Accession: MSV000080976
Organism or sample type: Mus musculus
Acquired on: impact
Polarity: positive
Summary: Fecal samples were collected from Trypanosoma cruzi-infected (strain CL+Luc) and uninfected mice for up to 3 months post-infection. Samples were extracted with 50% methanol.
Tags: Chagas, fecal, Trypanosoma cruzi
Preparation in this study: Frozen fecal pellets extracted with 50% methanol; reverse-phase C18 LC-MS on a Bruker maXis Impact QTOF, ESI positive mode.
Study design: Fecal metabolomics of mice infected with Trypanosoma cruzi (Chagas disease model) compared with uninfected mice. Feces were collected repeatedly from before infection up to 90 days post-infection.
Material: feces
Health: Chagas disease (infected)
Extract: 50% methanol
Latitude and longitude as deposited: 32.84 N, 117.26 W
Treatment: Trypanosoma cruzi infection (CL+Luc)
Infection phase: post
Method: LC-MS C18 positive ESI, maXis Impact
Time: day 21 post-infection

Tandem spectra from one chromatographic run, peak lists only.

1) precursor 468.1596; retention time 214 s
72.0872 <1> / 107.0541 <1> / 137.0650 <4> / 179.0752 <1> / 205.1380 <2> / 206.1223 <10> / 220.1365 <1> / 223.1485 <1> / 235.1489 <3> / 236.1319 <13> / 249.1050 <1> / 250.1483 <1> / 276.2095 <1> / 277.1955 <2> / 294.0368 <1> / 294.2203 <1> / 306.2202 <2> / 307.1473 <1> / 307.2049 <2> / 312.0473 <1> / 324.2312 <2> / 352.0762 <2> / 393.2099 <1> / 410.1157 <1> / 424.1335 <1> / 455.2568 <2> / 465.2289 <1> / 468.1600 <100>

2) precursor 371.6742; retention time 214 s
70.0731 <23> / 83.0670 <7> / 84.0503 <12> / 86.1029 <11> / 93.0506 <6> / 110.0772 <100> / 111.0616 <17> / 111.0790 <6> / 120.0863 <36> / 121.0482 <12> / 125.0211 <6> / 127.0391 <6> / 136.0485 <6> / 139.0563 <16> / 142.0368 <15> / 153.0717 <63> / 154.0698 <11> / 170.0974 <15> / 171.0279 <16> / 178.1375 <5> / 181.0654 <19> / 181.1016 <9> / 217.1378 <97> / 218.1411 <13> / 232.0785 <10> / 233.1660 <6> / 245.1321 <41> / 246.1332 <5>

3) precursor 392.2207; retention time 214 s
86.1037 <21> / 88.0827 <7> / 98.0681 <5> / 98.1026 <48> / 99.1047 <6> / 120.0869 <16> / 121.1069 <6> / 130.0706 <8> / 130.0914 <7> / 131.0888 <6> / 133.1072 <6> / 137.0681 <7> / 142.1283 <6> / 147.1229 <6> / 155.1232 <9> / 166.0577 <7> / 166.0902 <9> / 171.1547 <21> / 173.1361 <7> / 183.1192 <8> / 199.1480 <69> / 200.1501 <7> / 227.1426 <6> / 228.0520 <43> / 229.0563 <7> / 235.1185 <13> / 319.1762 <100> / 320.1771 <13>

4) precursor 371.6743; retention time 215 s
70.0727 <22> / 83.0671 <6> / 84.0509 <12> / 86.1022 <13> / 93.0508 <8> / 108.0510 <6> / 110.0771 <90> / 111.0594 <14> / 111.0801 <6> / 120.0868 <33> / 121.0491 <14> / 139.0542 <17> / 142.0375 <16> / 153.0722 <63> / 154.0687 <9> / 170.0334 <6> / 170.0980 <12> / 171.0286 <13> / 181.0659 <16> / 181.1026 <6> / 192.0716 <9> / 210.0799 <6> / 215.0541 <8> / 217.1387 <100> / 218.1415 <12> / 232.0801 <7> / 233.1673 <8> / 245.1319 <36>

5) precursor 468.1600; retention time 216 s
72.0879 <1> / 84.0873 <1> / 107.0549 <2> / 137.0644 <4> / 147.0493 <1> / 149.0647 <2> / 177.0601 <1> / 179.0737 <2> / 205.1389 <1> / 206.1222 <22> / 207.1262 <1> / 235.1481 <3> / 236.1331 <11> / 237.1378 <1> / 249.1051 <2> / 250.1487 <4> / 276.2113 <1> / 277.1945 <3> / 279.1756 <1> / 294.0346 <1> / 294.2223 <1> / 306.2221 <1> / 307.2051 <2> / 324.2336 <2> / 352.0799 <3> / 410.1186 <2> / 455.2564 <11> / 468.1596 <100>

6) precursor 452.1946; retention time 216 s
84.0874 <3> / 86.1021 <4> / 110.0770 <5> / 120.0868 <7> / 126.0958 <5> / 148.0098 <8> / 149.0636 <3> / 156.0811 <3> / 157.9922 <9> / 174.0257 <4> / 180.1088 <5> / 188.0400 <10> / 215.1294 <8> / 223.1391 <3> / 239.1808 <19> / 260.0608 <18> / 273.1718 <20> / 274.1725 <3> / 291.2116 <3> / 299.1869 <64> / 300.1901 <10> / 318.0999 <4> / 376.1519 <4> / 394.1499 <4> / 412.1143 <5> / 427.2044 <7> / 450.1801 <3> / 452.1942 <100>

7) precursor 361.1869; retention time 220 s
289.1667 <100> / 290.1697 <12> / 291.1733 <2> / 361.1868 <74>

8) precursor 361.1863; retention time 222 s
120.0866 <3> / 137.0653 <7> / 149.0665 <2> / 289.1661 <100> / 290.1700 <13> / 291.1742 <3> / 361.1871 <81>

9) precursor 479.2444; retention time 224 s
85.0341 <7> / 116.0761 <15> / 119.0907 <4> / 120.0858 <22> / 126.0277 <31> / 133.1059 <6> / 144.1071 <14> / 147.1226 <31> / 148.1252 <4> / 157.1066 <17> / 165.1321 <11> / 175.1167 <30> / 176.1181 <5> / 187.1492 <55> / 188.1519 <5> / 193.1269 <36> / 194.1306 <5> / 215.1442 <22> / 221.1321 <7> / 263.1433 <19> / 295.1585 <6> / 318.1410 <8> / 353.2455 <12> / 354.2314 <81> / 355.2349 <19> / 407.2290 <16> / 420.1680 <5> / 479.2446 <100>

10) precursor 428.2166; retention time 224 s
70.0715 <9> / 86.1029 <49> / 101.0760 <13> / 110.0771 <100> / 120.0872 <31> / 159.1196 <15> / 171.0277 <12> / 181.1024 <11> / 208.1141 <15> / 209.0961 <9> / 216.1266 <24> / 217.1067 <9> / 217.1373 <69> / 218.1394 <12> / 232.0796 <38> / 245.1329 <49> / 246.1353 <9> / 255.1174 <15> / 273.1279 <93> / 274.1291 <18> / 329.1305 <16> / 347.1340 <13> / 355.1772 <9> / 358.2126 <12> / 411.2402 <13> / 425.2141 <16> / 426.1580 <23> / 426.2487 <11>

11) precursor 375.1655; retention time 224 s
86.1029 <6> / 95.0910 <4> / 107.0896 <4> / 110.0752 <4> / 119.0912 <6> / 120.0863 <10> / 131.0910 <4> / 133.1088 <4> / 149.0980 <5> / 150.0964 <4> / 159.0979 <4> / 159.1150 <5> / 166.0916 <12> / 167.0915 <4> / 168.1071 <15> / 193.1310 <4> / 203.0814 <4> / 216.1269 <5> / 245.1049 <4> / 252.0895 <4> / 257.1031 <4> / 263.1419 <4> / 303.1450 <100> / 304.1464 <12> / 317.1621 <7> / 334.0998 <7> / 352.1158 <5> / 375.1657 <79>

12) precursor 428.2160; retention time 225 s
70.0731 <9> / 84.0525 <13> / 86.1027 <33> / 101.0764 <12> / 110.0776 <73> / 120.0868 <33> / 124.0800 <8> / 159.0708 <9> / 171.0287 <10> / 180.1187 <9> / 189.1094 <9> / 208.1128 <12> / 216.1276 <39> / 217.1377 <63> / 218.1394 <10> / 232.0806 <22> / 233.1701 <13> / 245.1327 <39> / 255.1172 <22> / 273.1268 <100> / 274.1285 <12> / 291.1390 <10> / 329.1299 <10> / 358.2177 <10> / 406.1254 <9> / 425.2175 <14> / 426.1502 <14> / 426.2224 <9>
